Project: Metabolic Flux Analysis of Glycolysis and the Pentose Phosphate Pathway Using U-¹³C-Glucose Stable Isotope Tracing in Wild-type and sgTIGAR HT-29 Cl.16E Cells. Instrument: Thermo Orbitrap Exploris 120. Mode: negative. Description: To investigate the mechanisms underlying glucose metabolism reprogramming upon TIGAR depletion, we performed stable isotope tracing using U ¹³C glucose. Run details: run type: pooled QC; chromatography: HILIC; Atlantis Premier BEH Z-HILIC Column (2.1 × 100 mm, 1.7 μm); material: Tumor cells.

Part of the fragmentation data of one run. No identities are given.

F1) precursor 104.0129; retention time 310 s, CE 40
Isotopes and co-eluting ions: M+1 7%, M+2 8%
104.013:100 74.025:25 61.988:7

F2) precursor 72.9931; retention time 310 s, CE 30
72.993:100 61.775:5

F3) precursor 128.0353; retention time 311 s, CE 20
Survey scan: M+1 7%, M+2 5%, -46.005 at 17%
128.035:100 127.897:4 128.072:3

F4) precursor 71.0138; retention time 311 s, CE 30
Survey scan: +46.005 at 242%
71.014:100

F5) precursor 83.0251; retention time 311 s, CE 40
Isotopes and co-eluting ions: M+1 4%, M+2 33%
83.025:100

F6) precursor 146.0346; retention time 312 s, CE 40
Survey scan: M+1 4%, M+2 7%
61.988:100 66.010:14 146.035:5 118.017:3

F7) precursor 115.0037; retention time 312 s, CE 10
71.014:100 115.004:76

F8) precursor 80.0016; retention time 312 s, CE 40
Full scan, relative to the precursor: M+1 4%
80.002:100 53.680:2 51.745:2

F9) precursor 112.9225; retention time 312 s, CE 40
68.996:100 112.923:13 85.030:4 88.044:4 102.074:3

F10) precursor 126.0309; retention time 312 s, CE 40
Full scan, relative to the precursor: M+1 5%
126.031:100 53.052:33 82.316:29 76.321:28 103.376:25 91.597:25 67.370:25 99.459:24

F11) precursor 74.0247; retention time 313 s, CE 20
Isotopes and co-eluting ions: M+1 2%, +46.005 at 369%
74.025:100 62.017:1 68.770:1

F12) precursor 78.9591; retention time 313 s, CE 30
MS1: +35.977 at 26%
78.959:100 53.234:2 51.479:2 54.370:2 71.788:2

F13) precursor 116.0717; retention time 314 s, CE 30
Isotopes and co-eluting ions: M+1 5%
116.072:100 99.926:9

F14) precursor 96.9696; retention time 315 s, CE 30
78.959:100 96.970:58 81.086:5

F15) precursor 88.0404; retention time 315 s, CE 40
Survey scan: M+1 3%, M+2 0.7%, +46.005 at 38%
88.040:100 59.014:1

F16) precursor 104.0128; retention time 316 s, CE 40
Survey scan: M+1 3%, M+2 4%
104.013:100 74.025:29 79.997:7

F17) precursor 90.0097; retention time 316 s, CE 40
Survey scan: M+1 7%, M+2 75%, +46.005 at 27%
90.010:100 72.648:7 64.886:7 51.289:6

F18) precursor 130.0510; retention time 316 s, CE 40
130.052:100 92.814:89 55.759:71

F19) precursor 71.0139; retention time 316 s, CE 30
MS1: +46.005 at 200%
71.014:100 50.854:22

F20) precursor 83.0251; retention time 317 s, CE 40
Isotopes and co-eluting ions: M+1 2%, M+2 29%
83.025:100 68.002:7

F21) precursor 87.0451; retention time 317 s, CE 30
87.009:100 87.045:89

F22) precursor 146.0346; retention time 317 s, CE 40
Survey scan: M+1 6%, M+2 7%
61.988:100 66.010:39 146.036:33 119.024:14 118.016:12 92.013:6 102.056:4

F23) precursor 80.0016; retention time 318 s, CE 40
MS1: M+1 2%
80.002:100 62.251:3

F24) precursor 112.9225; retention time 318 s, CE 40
68.996:100 112.922:15 85.030:4

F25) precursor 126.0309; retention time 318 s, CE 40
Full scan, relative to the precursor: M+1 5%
126.031:100 55.031:24 53.802:23 86.504:22 70.670:21

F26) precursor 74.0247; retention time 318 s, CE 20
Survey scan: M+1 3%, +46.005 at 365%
74.025:100

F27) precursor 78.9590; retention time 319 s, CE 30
78.959:100 55.947:1 50.024:1

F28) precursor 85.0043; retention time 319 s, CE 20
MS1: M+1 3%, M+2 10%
78.269:100 67.410:82 60.735:78 68.953:73

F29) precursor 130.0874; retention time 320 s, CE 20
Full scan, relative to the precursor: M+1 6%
130.087:100 130.040:10 130.052:2 130.126:1

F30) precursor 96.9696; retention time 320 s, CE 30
78.959:100 96.970:61

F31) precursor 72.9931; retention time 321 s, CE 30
72.993:100 64.335:6

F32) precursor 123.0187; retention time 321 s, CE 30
79.958:100 94.030:36 64.665:14 116.441:13 53.699:13

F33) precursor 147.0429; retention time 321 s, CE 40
103.060:100 129.039:62 102.056:29

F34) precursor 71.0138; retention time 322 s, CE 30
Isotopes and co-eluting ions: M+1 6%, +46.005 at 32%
71.014:100 63.621:1

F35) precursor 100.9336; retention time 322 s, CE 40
100.934:100 73.030:3 83.931:2 57.035:2 59.014:2

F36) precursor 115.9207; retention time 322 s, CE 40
115.921:100 99.926:25 72.017:1

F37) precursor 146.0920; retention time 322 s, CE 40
102.056:100 128.035:47

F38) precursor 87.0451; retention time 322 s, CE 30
87.045:100 51.080:67 51.542:65

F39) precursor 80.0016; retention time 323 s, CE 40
80.002:100

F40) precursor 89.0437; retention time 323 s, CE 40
89.044:100 60.993:15 59.014:7
